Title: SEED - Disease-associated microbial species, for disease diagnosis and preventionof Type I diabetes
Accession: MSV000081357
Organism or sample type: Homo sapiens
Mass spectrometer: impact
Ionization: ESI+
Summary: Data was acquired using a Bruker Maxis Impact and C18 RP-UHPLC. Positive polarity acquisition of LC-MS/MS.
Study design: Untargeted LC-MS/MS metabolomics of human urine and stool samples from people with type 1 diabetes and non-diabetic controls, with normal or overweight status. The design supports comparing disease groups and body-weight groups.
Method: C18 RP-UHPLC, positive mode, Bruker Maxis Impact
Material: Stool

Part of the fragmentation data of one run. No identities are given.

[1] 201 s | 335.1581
126.044;7
139.053;11
145.019;7
148.059;9
152.064;5
160.059;9
161.067;31
163.029;16
174.074;8
181.041;12
182.073;8
183.081;13
189.045;9
203.078;6
207.057;28
225.067;6
225.091;6
233.072;18
238.098;8
251.082;30
260.111;9
269.118;6
277.098;18
291.131;15
313.144;38
321.123;7
333.184;6
335.157;100

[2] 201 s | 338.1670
99.046;33
105.035;13
139.054;23
155.073;11
160.059;16
161.066;47
163.031;27
181.042;24
182.072;15
183.080;16
189.044;23
207.058;32
225.069;13
233.074;19
251.081;45
252.084;18
265.155;35
277.097;33
303.146;14
313.143;19
319.206;12
320.189;11
321.126;14
323.239;12
335.159;11
335.659;100
336.165;22
338.167;50

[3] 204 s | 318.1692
98.977;21
109.065;21
149.061;32
150.095;21
153.103;21
164.073;21
176.072;23
181.051;73
187.005;24
196.096;23
207.058;35
213.102;28
225.024;35
226.076;36
227.115;22
237.031;22
240.092;25
241.098;100
245.075;48
251.080;34
252.199;58
256.101;48
261.045;68
270.211;88
271.215;24
283.113;29
315.666;38
316.163;29

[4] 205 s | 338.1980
69.035;23
73.029;18
78.040;12
83.049;21
87.045;57
89.061;100
99.045;82
100.052;22
105.035;20
111.046;44
122.068;36
125.061;26
129.056;28
133.087;33
137.062;11
144.079;14
155.071;34
169.075;12
178.088;14
193.136;13
207.057;16
221.131;17
245.072;18
251.085;15
263.086;17
277.100;10
321.220;17
336.218;21

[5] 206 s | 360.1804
69.034;17
87.044;13
89.060;24
99.045;25
137.061;22
151.042;13
161.065;28
162.070;19
163.030;22
207.056;26
233.072;21
245.072;14
251.083;27
261.041;25
261.133;14
263.087;17
277.098;34
303.143;26
305.161;20
331.177;22
335.660;25
336.162;15
347.176;14
349.187;18
357.169;21
357.672;73
358.175;28
360.181;100

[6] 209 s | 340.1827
95.051;18
99.045;22
105.036;27
111.083;20
136.076;43
136.114;18
145.103;23
154.053;38
163.032;20
163.079;21
164.073;100
164.108;21
165.077;47
178.089;21
181.051;60
181.174;27
183.087;22
207.058;20
224.131;38
245.076;32
251.083;22
320.195;24
321.219;49
322.220;21
337.173;18
338.168;34
338.200;23
340.186;35

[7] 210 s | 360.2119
69.035;29
73.029;10
83.051;23
87.046;55
89.061;100
99.045;56
100.054;9
109.064;15
111.046;41
122.067;16
125.061;13
126.093;9
133.068;9
133.088;49
137.062;11
144.080;13
151.078;9
155.072;29
161.064;13
177.113;20
181.050;27
189.046;9
207.058;14
233.072;9
245.073;23
251.084;12
263.084;13
277.101;13

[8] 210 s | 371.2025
69.036;20
83.050;18
87.045;41
89.061;69
99.045;72
109.066;15
111.045;33
129.056;16
133.088;44
137.061;27
137.097;24
151.112;16
155.072;28
177.116;24
192.076;16
211.097;39
245.072;17
261.136;17
272.191;15
287.148;20
303.144;35
305.161;34
331.177;26
347.173;56
349.190;43
351.226;35
369.198;41
369.231;100

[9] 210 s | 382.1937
89.061;16
123.083;11
125.097;12
133.091;11
149.061;17
171.103;10
189.115;16
190.120;14
207.057;18
211.096;12
245.073;22
248.143;86
249.147;17
251.082;22
263.082;21
267.125;14
303.146;16
305.161;18
331.175;12
347.170;15
365.195;12
365.246;16
375.202;11
379.185;27
379.688;46
380.188;30
380.217;18
382.195;100

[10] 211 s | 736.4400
87.045;19
89.061;50
99.045;11
111.045;15
125.062;8
129.055;7
133.087;100
155.072;35
173.083;10
175.098;10
177.115;43
199.101;10
221.142;11
239.152;9
287.154;10
305.163;9
319.113;9
349.191;7
357.127;8
375.137;16
377.106;11
529.189;7
545.232;34
546.234;10
547.210;15
719.416;51
720.417;19
736.440;23

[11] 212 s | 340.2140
73.030;42
80.056;13
87.047;16
89.060;100
102.068;13
105.037;20
107.088;14
119.086;11
124.081;10
133.068;12
133.088;42
135.084;9
151.041;9
151.077;13
154.054;10
162.070;14
163.077;13
169.069;10
177.115;14
181.052;40
263.081;11
267.162;55
303.212;23
321.180;15
321.220;46
322.226;15
338.170;25
338.237;18

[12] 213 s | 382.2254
69.035;22
73.031;13
83.051;25
87.045;70
89.061;100
99.046;71
100.054;21
107.071;9
109.066;8
111.045;51
122.067;29
125.062;17
129.055;23
131.072;10
133.087;63
137.061;10
144.079;16
153.090;8
155.073;32
166.092;9
173.083;8
177.116;16
199.100;11
211.095;10
245.072;17
248.142;11
263.084;9
365.249;15

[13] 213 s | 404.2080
89.061;8
99.045;8
111.046;3
133.087;6
161.066;3
163.029;3
183.079;3
207.057;5
233.074;3
251.083;6
259.118;4
261.133;4
277.101;6
287.151;5
303.148;6
305.162;9
331.176;9
347.173;7
349.187;10
375.204;10
379.186;5
379.687;4
391.200;11
393.214;8
401.197;20
401.700;29
402.201;7
404.207;100

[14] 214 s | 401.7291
87.045;31
89.061;100
99.046;78
111.045;43
133.088;79
161.067;32
189.045;35
205.093;33
207.056;57
211.098;37
233.073;54
238.101;28
251.084;88
260.114;40
261.135;49
277.100;66
303.146;46
304.141;36
305.162;71
321.126;30
331.175;61
347.172;69
349.188;68
375.203;58
379.188;98
379.687;38
391.200;85
393.214;79

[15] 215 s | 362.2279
58.043;8
73.030;33
80.055;20
87.046;12
89.061;100
90.063;5
95.085;4
102.069;26
105.033;5
107.073;7
124.082;14
133.088;73
146.096;4
163.077;5
165.069;5
166.080;21
167.073;7
177.116;15
181.051;6
201.049;55
202.053;5
203.045;6
221.137;6
233.098;5
345.189;13
346.191;7
346.253;4
362.226;5

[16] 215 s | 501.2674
87.046;5
89.061;17
111.045;6
133.088;18
137.061;5
155.073;6
173.082;4
177.114;4
199.099;4
207.058;3
217.106;8
233.072;4
243.126;4
251.084;5
261.134;11
277.099;4
305.162;10
349.189;11
393.213;12
437.242;7
476.246;8
476.744;4
481.269;4
498.258;76
498.760;54
499.260;22
499.764;6
501.267;100

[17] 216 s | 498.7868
87.045;26
89.061;100
95.049;15
99.045;13
111.045;42
113.061;13
133.088;99
137.062;22
155.072;40
177.114;22
181.052;13
195.126;11
199.099;18
207.056;12
217.108;26
243.126;13
251.084;13
261.133;22
277.098;12
287.151;14
305.160;35
349.187;36
393.213;38
437.243;23
476.247;30
476.749;11
477.239;13
497.170;12

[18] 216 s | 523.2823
87.045;2
89.061;11
111.045;3
133.088;10
137.061;2
155.072;4
173.081;3
177.115;3
181.052;5
199.100;2
207.057;2
217.108;6
233.073;2
251.084;4
261.134;6
277.100;5
305.162;6
331.178;2
349.187;7
393.215;7
437.240;4
498.258;10
498.760;5
520.272;86
520.774;53
521.274;27
521.775;6
523.280;100

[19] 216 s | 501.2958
73.030;6
87.045;27
89.061;87
95.051;10
99.046;9
109.068;7
111.045;31
113.061;15
131.073;7
133.088;100
137.062;15
155.072;33
175.098;7
177.115;22
195.126;9
199.100;19
217.107;9
243.127;16
261.136;8
287.152;9
305.162;10
331.180;8
349.189;11
393.216;12
437.244;7
498.259;59
498.761;36
499.261;21

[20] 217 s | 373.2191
87.044;28
89.062;100
107.088;24
121.070;19
133.088;64
135.084;17
137.061;42
139.077;17
142.089;24
151.043;18
151.071;20
161.060;20
170.062;46
177.114;37
179.110;19
181.053;22
184.133;20
231.097;21
253.085;25
270.091;21
283.100;29
285.112;27
301.099;21
311.095;21
313.103;16
359.207;17
371.168;24
371.204;26

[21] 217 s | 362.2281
73.030;5
89.061;12
105.035;7
124.082;4
125.098;4
133.088;9
160.077;5
162.057;4
167.073;13
191.083;4
191.108;4
194.083;4
205.062;8
207.057;4
220.088;6
233.096;39
234.101;5
247.107;8
257.110;5
259.106;4
275.144;7
289.163;6
301.093;4
317.191;6
342.209;4
345.185;100
346.190;23
347.202;4

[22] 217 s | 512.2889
87.045;25
89.061;86
99.045;14
111.046;40
133.088;100
137.062;13
151.099;11
155.072;29
173.081;19
177.115;29
195.126;11
199.099;22
217.107;41
239.152;13
243.125;21
261.135;46
267.124;47
287.154;14
305.160;46
349.187;68
350.192;15
393.216;67
394.218;13
415.200;12
437.241;42
481.267;17
509.301;31
510.302;16

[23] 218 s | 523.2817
87.046;3
89.061;14
111.046;5
133.088;13
137.062;3
155.073;4
173.082;4
177.115;3
199.099;3
207.057;2
217.108;7
233.073;2
251.086;4
261.133;7
277.100;4
283.156;2
305.161;7
349.187;10
393.216;10
437.242;7
481.267;4
498.257;8
498.760;5
520.271;70
520.773;46
521.275;21
521.775;4
523.281;100

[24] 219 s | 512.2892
87.045;18
89.061;70
111.046;29
133.088;100
134.092;10
137.063;11
155.073;24
173.083;14
177.116;19
199.099;12
216.091;21
217.108;36
261.136;39
267.126;65
267.162;10
269.137;11
283.157;13
305.162;45
349.187;62
393.216;74
394.216;13
437.242;49
459.227;11
477.237;9
481.267;35
503.252;10
509.298;51
510.308;18

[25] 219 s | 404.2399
73.031;10
87.045;17
89.061;91
90.065;10
133.088;100
144.080;26
161.068;12
163.031;16
174.075;12
177.115;62
181.042;15
196.089;16
207.056;33
218.104;31
221.139;16
225.067;12
225.150;32
233.073;32
240.116;23
251.084;56
262.129;20
277.099;50
284.144;13
321.126;27
359.191;12
365.155;14
381.203;54
381.705;15

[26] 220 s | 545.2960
87.046;2
89.061;8
111.046;3
133.088;9
155.073;3
173.081;2
177.114;3
217.108;5
233.075;2
243.125;2
251.084;2
261.135;6
277.100;3
305.161;6
337.109;2
349.189;7
393.216;8
437.242;6
481.269;2
520.273;7
520.773;3
521.268;2
542.286;81
542.788;49
543.289;21
543.791;5
545.295;100

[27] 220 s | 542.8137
87.045;17
89.061;83
111.046;23
133.088;100
137.061;13
155.072;25
173.080;17
177.115;33
195.127;12
199.099;17
207.057;13
217.108;34
233.076;12
243.126;14
251.084;14
261.135;39
277.101;20
287.153;13
305.161;44
335.187;12
349.189;51
393.216;54
437.242;43
438.247;13
481.269;24
520.273;47
520.774;18
521.270;16

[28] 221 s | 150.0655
77.040;18
95.051;25
96.054;2
105.036;100
106.040;8
150.066;2

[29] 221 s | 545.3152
87.046;13
89.061;50
95.050;8
111.046;17
113.061;6
133.088;66
137.061;11
155.073;19
177.115;18
181.053;45
185.084;12
195.126;6
199.099;11
217.108;6
243.127;10
261.133;7
287.153;10
305.162;6
337.110;8
349.190;7
393.216;10
437.242;8
481.269;6
520.274;8
542.286;100
542.788;56
543.291;27
543.793;6

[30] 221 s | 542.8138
87.045;20
89.061;76
95.050;11
99.046;10
105.035;7
111.045;24
113.061;11
133.088;93
137.062;15
153.057;9
155.072;29
177.115;31
181.052;100
182.056;10
185.084;23
195.126;10
199.064;7
199.100;14
230.074;19
239.153;7
243.127;13
287.153;11
325.098;8
331.179;9
349.187;8
393.214;9
437.242;10
520.272;9
